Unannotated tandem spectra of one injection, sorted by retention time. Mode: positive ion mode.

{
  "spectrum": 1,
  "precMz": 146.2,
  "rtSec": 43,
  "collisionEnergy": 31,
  "mz": [130.2,129.3,128.1,127.0,87.0,85.1,61.2,60.1],
  "height": [327,306,258,928,7993,1139,263,10000]
}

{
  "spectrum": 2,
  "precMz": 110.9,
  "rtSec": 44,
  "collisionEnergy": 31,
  "mz": [111.1,101.2,94.3,93.1,84.2,83.1,82.1,69.2,68.2,67.3],
  "height": [2539,3459,582,10000,498,8638,3230,4373,2172,837]
}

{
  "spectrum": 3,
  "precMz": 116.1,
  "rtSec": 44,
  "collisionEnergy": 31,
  "mz": [70.1],
  "height": [10000]
}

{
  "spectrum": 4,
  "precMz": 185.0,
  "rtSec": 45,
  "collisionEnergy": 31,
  "mz": [93.1,86.2,75.1,57.1],
  "height": [10000,209,434,233]
}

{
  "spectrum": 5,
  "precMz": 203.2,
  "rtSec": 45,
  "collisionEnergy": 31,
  "mz": [186.2,185.1,172.2,159.1,158.1,133.1,116.1,115.1,88.1,70.1],
  "height": [281,577,1492,739,10000,620,5625,726,3667,522]
}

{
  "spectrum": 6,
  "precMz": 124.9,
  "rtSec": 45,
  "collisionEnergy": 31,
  "mz": [125.2,109.2,107.1,106.1,98.2,97.2,84.2,83.2,82.2,81.2],
  "height": [1633,2061,3005,3718,2395,3030,10000,2131,1803,2927]
}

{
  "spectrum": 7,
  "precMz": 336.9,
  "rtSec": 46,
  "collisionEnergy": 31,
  "mz": [319.2,222.0,204.1,116.1],
  "height": [254,4226,467,10000]
}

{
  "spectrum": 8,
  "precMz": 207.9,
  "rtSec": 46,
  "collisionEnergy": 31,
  "mz": [190.1,189.1,179.1,171.1,164.2,163.2,162.1,151.1,134.2,133.1],
  "height": [9438,10000,2350,1416,2189,1567,2815,1724,4895,4387]
}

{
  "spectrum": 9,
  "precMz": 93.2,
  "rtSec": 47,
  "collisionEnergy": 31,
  "mz": [75.2,57.1],
  "height": [10000,700]
}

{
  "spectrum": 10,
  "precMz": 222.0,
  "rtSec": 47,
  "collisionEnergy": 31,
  "mz": [204.1],
  "height": [10000]
}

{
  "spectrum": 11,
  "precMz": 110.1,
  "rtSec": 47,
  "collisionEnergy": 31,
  "mz": [101.1,93.1,82.2,81.1,68.2,67.0],
  "height": [778,10000,299,249,209,456]
}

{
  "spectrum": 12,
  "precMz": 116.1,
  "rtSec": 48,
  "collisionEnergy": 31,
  "mz": [70.1],
  "height": [10000]
}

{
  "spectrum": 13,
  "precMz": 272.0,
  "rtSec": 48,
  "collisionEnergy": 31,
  "mz": [254.9,93.2],
  "height": [10000,598]
}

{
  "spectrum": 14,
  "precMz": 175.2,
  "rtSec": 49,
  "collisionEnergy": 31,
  "mz": [158.1,157.1,129.0,116.2,115.1,112.1,70.2],
  "height": [373,2472,7686,251,261,10000,287]
}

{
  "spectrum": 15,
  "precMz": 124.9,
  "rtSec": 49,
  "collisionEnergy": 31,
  "mz": [108.2,107.1,106.0,97.1,96.2,83.2,82.1,81.0,69.3,68.2],
  "height": [2120,10000,2559,7939,2310,2102,1949,2463,1348,2944]
}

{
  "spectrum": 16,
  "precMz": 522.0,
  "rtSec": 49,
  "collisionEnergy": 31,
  "mz": [504.6,486.7,485.9,342.8,324.9],
  "height": [965,10000,1895,602,6997]
}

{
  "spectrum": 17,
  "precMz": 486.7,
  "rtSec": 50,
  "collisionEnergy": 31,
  "mz": [476.7,469.2,467.7,389.2,367.3,324.9,259.2,237.2,229.2,162.5],
  "height": [1718,5469,1868,1399,1237,10000,1373,1445,1356,1476]
}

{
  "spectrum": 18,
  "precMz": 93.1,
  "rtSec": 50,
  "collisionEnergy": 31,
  "mz": [75.2,57.1],
  "height": [10000,773]
}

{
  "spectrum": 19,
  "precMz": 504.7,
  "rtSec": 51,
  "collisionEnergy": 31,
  "mz": [488.4,487.3,486.6,486.0,375.3,324.9,293.4,281.0,253.0,251.1],
  "height": [3752,9717,6919,3623,4722,10000,3572,3687,4209,4021]
}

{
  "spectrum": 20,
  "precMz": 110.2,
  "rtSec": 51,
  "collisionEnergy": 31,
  "mz": [95.0,93.0,82.2,81.1,68.2,67.2],
  "height": [244,10000,648,635,282,558]
}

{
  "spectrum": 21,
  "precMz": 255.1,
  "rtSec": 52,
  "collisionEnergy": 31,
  "mz": [123.1],
  "height": [10000]
}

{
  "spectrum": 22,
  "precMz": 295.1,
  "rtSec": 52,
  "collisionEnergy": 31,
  "mz": [277.1,166.0,149.1],
  "height": [234,10000,374]
}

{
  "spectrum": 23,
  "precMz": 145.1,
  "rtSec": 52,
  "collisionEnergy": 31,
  "mz": [127.0,103.1,99.1,86.1,85.1],
  "height": [6074,452,601,649,10000]
}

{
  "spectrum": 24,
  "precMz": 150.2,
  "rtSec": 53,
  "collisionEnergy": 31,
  "mz": [150.2,133.1,132.2,131.0,123.2,121.2,109.2,107.1,104.1,103.1],
  "height": [7642,5547,10000,5361,3760,975,647,831,1544,3027]
}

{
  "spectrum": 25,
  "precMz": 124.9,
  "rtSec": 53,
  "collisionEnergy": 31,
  "mz": [125.3,108.1,107.1,106.0,97.1,96.1,83.1,81.1,69.2,68.2],
  "height": [1591,3237,10000,3022,5947,1836,1315,2238,1021,1370]
}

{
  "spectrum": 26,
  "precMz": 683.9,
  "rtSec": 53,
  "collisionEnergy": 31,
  "mz": [648.9,538.5,486.7,485.4,429.0,377.3,370.2,355.1,340.9,325.3],
  "height": [10000,6436,3560,1924,3325,2048,1948,2610,1630,3210]
}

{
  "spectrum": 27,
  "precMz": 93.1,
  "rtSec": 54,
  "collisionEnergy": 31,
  "mz": [75.1,57.1],
  "height": [10000,886]
}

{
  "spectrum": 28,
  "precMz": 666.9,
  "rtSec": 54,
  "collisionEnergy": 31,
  "mz": [648.3,647.4,637.6,616.5,576.8,576.1,551.3,475.2,463.5,267.2],
  "height": [9854,3337,6904,6074,6025,10000,5054,4993,3608,4050]
}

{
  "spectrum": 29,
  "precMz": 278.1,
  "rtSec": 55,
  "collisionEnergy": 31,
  "mz": [260.2],
  "height": [10000]
}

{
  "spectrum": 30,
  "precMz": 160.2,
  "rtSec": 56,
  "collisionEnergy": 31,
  "mz": [102.2,101.1,83.1,60.1],
  "height": [408,10000,580,6895]
}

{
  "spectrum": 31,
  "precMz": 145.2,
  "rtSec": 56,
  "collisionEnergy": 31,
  "mz": [127.0,103.2,99.1,86.1,85.1],
  "height": [5688,437,646,621,10000]
}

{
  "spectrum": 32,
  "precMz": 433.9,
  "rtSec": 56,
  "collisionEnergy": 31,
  "mz": [416.7,415.2,353.8,353.1,324.9,254.9],
  "height": [10000,665,269,1808,633,3071]
}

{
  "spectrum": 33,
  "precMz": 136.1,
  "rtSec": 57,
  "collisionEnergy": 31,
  "mz": [136.1,119.0,118.0,117.3,108.1,107.1,95.2,93.1,90.2,89.2],
  "height": [9209,2798,4565,1583,2312,10000,2482,2939,1456,4976]
}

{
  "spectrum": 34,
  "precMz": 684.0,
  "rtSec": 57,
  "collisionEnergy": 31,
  "mz": [666.6,648.8,648.0,504.8,486.6,485.6,429.2,384.8,324.8,270.9],
  "height": [757,4644,975,475,10000,818,404,597,5107,259]
}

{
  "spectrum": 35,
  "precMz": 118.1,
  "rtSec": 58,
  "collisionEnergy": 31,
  "mz": [72.1],
  "height": [10000]
}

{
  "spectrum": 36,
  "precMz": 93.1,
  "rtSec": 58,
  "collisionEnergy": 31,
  "mz": [75.1,57.1],
  "height": [10000,665]
}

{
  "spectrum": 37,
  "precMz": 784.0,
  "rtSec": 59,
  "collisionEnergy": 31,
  "mz": [666.9,648.7,504.7,504.0,486.7,485.9,325.0,324.4,289.1,271.0],
  "height": [540,1592,536,265,8477,887,10000,1764,504,463]
}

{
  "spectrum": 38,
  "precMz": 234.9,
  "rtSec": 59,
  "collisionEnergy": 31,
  "mz": [217.1,216.1,179.1,118.1,72.1],
  "height": [1080,277,479,10000,305]
}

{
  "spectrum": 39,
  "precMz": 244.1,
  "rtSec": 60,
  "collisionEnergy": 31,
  "mz": [112.1],
  "height": [10000]
}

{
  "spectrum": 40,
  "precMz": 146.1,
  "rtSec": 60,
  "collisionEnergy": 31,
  "mz": [129.1,128.2,127.1,111.1,104.1,99.1,87.1,86.1,85.1,60.2],
  "height": [4866,10000,1804,331,7109,366,8350,2966,2412,1609]
}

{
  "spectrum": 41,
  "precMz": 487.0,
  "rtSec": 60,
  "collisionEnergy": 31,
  "mz": [244.0],
  "height": [10000]
}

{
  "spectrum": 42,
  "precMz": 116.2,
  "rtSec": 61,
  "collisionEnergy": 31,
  "mz": [84.1,70.1],
  "height": [248,10000]
}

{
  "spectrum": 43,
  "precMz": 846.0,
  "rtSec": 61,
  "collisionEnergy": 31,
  "mz": [828.8,811.1,810.5,667.0,649.3,641.6,610.0,486.8,486.1,325.2],
  "height": [3030,4363,3943,10000,5181,2223,3152,5479,5576,4358]
}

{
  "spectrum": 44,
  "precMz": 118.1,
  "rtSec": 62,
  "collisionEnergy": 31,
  "mz": [72.1],
  "height": [10000]
}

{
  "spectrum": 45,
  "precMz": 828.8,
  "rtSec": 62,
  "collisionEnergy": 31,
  "mz": [811.2,760.4,721.2,670.0,649.1,648.4,604.2,505.0,486.4,324.7],
  "height": [2028,5322,3811,2500,10000,2808,2747,3806,4316,5137]
}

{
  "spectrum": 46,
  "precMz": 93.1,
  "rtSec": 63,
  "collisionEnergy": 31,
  "mz": [75.1,57.2],
  "height": [10000,1171]
}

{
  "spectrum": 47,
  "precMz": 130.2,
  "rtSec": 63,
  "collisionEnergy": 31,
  "mz": [112.0,85.2,84.1],
  "height": [4045,331,10000]
}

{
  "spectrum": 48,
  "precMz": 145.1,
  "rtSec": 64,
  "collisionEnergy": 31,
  "mz": [127.1,103.2,99.1,86.1,85.1],
  "height": [5410,412,481,598,10000]
}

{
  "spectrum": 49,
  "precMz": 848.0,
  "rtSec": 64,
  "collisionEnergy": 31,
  "mz": [829.9,828.7,818.3,811.9,810.9,767.2,758.2,677.3,434.2,344.1],
  "height": [2249,3833,2052,1860,1600,4924,5176,2263,10000,1918]
}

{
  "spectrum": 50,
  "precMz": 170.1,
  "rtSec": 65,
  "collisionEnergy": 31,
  "mz": [153.0,124.1],
  "height": [2235,10000]
}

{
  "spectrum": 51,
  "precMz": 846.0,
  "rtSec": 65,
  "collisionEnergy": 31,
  "mz": [841.0,828.7,810.8,755.0,666.9,648.7,642.3,635.6,486.5,430.9],
  "height": [750,6157,7163,723,935,6147,1063,913,10000,1069]
}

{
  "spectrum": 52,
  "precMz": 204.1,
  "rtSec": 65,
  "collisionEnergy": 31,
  "mz": [186.1,185.1,145.0,126.2,125.1,100.2,85.1,60.1],
  "height": [493,1022,9321,426,461,789,10000,1475]
}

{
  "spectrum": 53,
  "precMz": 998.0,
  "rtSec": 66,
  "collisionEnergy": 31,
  "mz": [828.8,810.9,666.8,648.7,504.8,486.8,485.9,325.1,324.4,288.8],
  "height": [597,1505,881,6055,356,10000,1415,6001,873,293]
}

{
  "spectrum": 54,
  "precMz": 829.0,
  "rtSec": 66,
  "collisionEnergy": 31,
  "mz": [811.3,810.7,666.6,649.2,648.4,486.7,486.0,450.7,367.2,324.9],
  "height": [522,3572,1290,1378,6211,10000,1464,930,319,7275]
}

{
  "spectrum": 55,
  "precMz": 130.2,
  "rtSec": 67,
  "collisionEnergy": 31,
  "mz": [84.1],
  "height": [10000]
}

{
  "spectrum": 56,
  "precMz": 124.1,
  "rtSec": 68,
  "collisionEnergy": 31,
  "mz": [124.1,107.1,106.2,105.0,95.4,83.2,81.2],
  "height": [10000,318,447,58,350,186,551]
}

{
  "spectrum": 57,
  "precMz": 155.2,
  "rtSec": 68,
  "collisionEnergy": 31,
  "mz": [138.0,137.1,136.2,109.1,108.1,107.1],
  "height": [10000,9209,672,3176,2786,789]
}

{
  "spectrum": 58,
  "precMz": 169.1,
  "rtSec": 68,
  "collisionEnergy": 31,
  "mz": [169.0,153.1,152.1,151.1,142.0,141.0,126.1,124.2],
  "height": [333,243,2472,952,453,10000,495,353]
}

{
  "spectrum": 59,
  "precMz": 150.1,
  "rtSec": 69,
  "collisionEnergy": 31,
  "mz": [133.1,104.1],
  "height": [10000,2966]
}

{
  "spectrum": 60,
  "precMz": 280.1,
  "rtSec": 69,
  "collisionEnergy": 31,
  "mz": [262.1],
  "height": [10000]
}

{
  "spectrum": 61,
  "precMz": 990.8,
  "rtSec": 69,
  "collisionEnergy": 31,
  "mz": [972.1,925.4,847.7,826.3,821.6,810.6,809.3,492.8,485.8,470.2],
  "height": [4561,2294,3054,2446,2172,10000,4041,1781,2539,2140]
}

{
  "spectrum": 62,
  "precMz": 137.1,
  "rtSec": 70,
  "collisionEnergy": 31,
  "mz": [137.2,119.0,110.1,108.2,100.1,95.2,91.3,81.2,73.2,65.1],
  "height": [10000,7842,461,667,751,2520,384,1655,661,949]
}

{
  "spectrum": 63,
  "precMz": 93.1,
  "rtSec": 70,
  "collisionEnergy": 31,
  "mz": [75.1,57.1],
  "height": [10000,1130]
}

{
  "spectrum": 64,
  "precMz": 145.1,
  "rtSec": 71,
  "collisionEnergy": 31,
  "mz": [127.1,103.2,99.2,86.2,85.1],
  "height": [4697,417,311,636,10000]
}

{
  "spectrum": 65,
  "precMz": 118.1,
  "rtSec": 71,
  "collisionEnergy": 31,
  "mz": [72.1],
  "height": [10000]
}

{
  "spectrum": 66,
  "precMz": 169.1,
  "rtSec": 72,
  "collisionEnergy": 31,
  "mz": [152.1,151.0,141.1,140.3,137.1,126.1,124.2,123.1,109.1,107.1],
  "height": [1296,10000,6646,710,602,310,688,1552,552,637]
}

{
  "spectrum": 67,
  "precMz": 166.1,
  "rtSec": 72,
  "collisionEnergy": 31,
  "mz": [166.1,150.1,149.0,148.3,147.0,138.1,133.0,124.2,123.1,120.1],
  "height": [503,459,10000,1813,546,861,549,1041,899,2681]
}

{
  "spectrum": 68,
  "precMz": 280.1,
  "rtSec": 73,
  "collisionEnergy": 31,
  "mz": [262.1,221.2,205.0],
  "height": [10000,1179,206]
}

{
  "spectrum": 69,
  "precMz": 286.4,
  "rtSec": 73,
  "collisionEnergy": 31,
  "mz": [224.1,223.1,155.0,152.1],
  "height": [1340,10000,388,598]
}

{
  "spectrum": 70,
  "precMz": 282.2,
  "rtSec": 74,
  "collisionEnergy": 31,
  "mz": [263.2,151.2,150.1],
  "height": [218,258,10000]
}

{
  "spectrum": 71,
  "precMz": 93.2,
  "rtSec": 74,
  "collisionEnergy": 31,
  "mz": [75.1,57.1],
  "height": [10000,1227]
}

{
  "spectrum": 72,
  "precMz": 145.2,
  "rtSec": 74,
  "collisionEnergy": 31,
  "mz": [127.1,103.1,99.1,86.2,85.1,84.3],
  "height": [4607,470,309,689,10000,726]
}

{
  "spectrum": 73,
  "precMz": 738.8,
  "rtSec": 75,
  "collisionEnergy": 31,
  "mz": [684.7,646.4,630.1,577.2,576.4,571.3,552.2,495.1,471.6,325.4],
  "height": [1387,5557,1052,1580,10000,2025,2274,1788,1194,1283]
}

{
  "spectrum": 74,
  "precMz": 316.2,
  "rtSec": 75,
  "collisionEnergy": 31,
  "mz": [298.1,280.2,154.0,137.1,119.1],
  "height": [1130,244,8887,10000,287]
}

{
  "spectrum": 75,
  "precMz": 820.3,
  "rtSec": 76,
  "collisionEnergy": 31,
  "mz": [789.3,770.1,765.1,737.7,728.7,657.7,648.8,535.4,531.2,409.7],
  "height": [5562,4846,5415,5337,5327,9419,10000,6411,8257,4829]
}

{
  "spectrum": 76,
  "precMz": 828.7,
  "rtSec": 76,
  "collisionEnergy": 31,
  "mz": [811.7,810.7,773.0,751.9,648.7,559.8,486.6,421.8,420.7,325.0],
  "height": [1243,5610,1103,1053,10000,1310,7012,1201,1104,2969]
}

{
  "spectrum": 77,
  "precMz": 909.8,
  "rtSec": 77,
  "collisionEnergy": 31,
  "mz": [878.2,875.6,840.0,835.4,831.5,810.2,762.7,762.1,468.8,382.7],
  "height": [3174,5020,4124,6299,4678,4065,4922,3638,3545,10000]
}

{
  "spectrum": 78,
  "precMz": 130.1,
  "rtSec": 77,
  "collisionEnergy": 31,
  "mz": [84.1],
  "height": [10000]
}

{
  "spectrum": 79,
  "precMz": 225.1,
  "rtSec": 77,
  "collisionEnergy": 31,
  "mz": [208.1],
  "height": [10000]
}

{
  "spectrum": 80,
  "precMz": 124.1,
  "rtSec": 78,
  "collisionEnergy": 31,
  "mz": [107.2],
  "height": [10000]
}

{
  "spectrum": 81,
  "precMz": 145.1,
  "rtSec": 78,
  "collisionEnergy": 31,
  "mz": [127.1,103.1,99.1,86.1,85.1],
  "height": [4568,491,255,634,10000]
}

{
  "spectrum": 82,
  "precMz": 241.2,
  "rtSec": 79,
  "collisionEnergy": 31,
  "mz": [241.2,224.1,223.1,213.2,197.1,196.1,168.1,144.1,128.1,84.1],
  "height": [667,388,467,534,999,10000,396,1483,2839,2139]
}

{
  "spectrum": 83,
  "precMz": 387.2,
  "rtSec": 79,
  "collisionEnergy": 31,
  "mz": [370.0,368.3,225.1,224.1,208.0],
  "height": [10000,264,1092,708,1462]
}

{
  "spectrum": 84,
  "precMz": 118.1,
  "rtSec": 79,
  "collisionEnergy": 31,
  "mz": [100.1,72.1],
  "height": [1786,10000]
}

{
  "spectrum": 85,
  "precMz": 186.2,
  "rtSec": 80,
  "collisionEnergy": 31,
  "mz": [169.1,168.2,140.1],
  "height": [10000,679,2086]
}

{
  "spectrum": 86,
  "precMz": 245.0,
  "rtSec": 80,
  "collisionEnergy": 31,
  "mz": [113.1],
  "height": [10000]
}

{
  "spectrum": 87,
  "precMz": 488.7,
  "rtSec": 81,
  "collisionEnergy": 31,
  "mz": [471.1,470.1,459.4,356.2,327.2,326.1,245.1,165.1,164.1,149.1],
  "height": [566,1379,398,436,771,3926,1754,956,10000,352]
}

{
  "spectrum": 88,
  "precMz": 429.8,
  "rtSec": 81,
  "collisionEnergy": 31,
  "mz": [421.2,413.1,410.9,388.2,353.2,342.2,341.1,294.1,186.2,162.1],
  "height": [1171,1154,1801,1559,2666,1545,10000,4631,6685,5737]
}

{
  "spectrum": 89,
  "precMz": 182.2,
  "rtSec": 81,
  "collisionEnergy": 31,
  "mz": [165.0,163.0,136.1],
  "height": [10000,463,2177]
}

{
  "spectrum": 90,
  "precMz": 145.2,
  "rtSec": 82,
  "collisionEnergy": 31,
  "mz": [127.1,103.2,99.2,86.2,85.1],
  "height": [4229,453,234,562,10000]
}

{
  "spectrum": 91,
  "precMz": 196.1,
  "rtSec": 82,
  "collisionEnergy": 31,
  "mz": [196.0,179.0,178.0,164.0],
  "height": [2913,785,10000,381]
}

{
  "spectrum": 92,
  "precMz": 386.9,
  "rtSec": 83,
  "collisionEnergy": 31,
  "mz": [377.1,373.2,370.0,369.1,351.2,224.1,223.2,153.1,152.2],
  "height": [205,276,218,2390,842,1194,10000,261,2092]
}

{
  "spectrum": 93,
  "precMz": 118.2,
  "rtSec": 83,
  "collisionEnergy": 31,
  "mz": [100.1,76.2,72.1,58.1],
  "height": [10000,364,7646,273]
}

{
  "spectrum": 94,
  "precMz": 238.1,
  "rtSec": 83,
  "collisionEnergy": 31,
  "mz": [221.1,220.1,202.1,195.2,194.2,192.2,178.1],
  "height": [1007,10000,273,260,2522,858,513]
}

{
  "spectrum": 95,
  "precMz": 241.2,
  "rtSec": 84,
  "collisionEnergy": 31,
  "mz": [241.2,223.1,222.1,213.2,197.2,196.1,144.1,128.1,98.1,84.1],
  "height": [541,387,1528,701,1097,10000,1490,2644,318,2079]
}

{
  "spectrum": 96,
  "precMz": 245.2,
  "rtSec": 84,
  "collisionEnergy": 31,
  "mz": [215.2,214.1,203.2,176.2,175.1,172.1,158.1,157.1,127.2,115.1],
  "height": [915,8208,899,748,10000,641,2347,9565,637,3250]
}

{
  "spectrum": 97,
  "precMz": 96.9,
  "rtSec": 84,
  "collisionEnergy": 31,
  "mz": [79.2,69.2,68.2,67.3,57.1,56.1,55.2],
  "height": [4126,10000,1733,2369,937,1792,3440]
}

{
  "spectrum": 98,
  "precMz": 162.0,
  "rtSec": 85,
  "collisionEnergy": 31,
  "mz": [145.1,144.1,143.0,135.2,133.1,131.8,130.0,129.1,116.1,87.1],
  "height": [4280,10000,8027,2759,2725,2693,3105,2700,2798,2810]
}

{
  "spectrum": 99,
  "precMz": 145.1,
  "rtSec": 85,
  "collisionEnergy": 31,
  "mz": [127.1,103.2,86.2,85.1],
  "height": [3826,465,593,10000]
}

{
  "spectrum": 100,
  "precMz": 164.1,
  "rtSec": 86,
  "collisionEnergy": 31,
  "mz": [147.1,146.1,145.1,137.2,134.1,133.1,132.0,118.1,107.1,89.0],
  "height": [1130,2336,1338,1377,5278,867,10000,2433,7754,2001]
}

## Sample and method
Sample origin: Rattus norvegicus
Acquired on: Thermo Q Exactive Orbitrap
Sample: material: brain tissue; method: positive mode, reversed phase C18-PFP; chromatography: Reversed phase; ACE Excel 2 C18-PFP (100 x 2.1mm, 2um)
Data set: Cocaine administration and withdrawal
Accession: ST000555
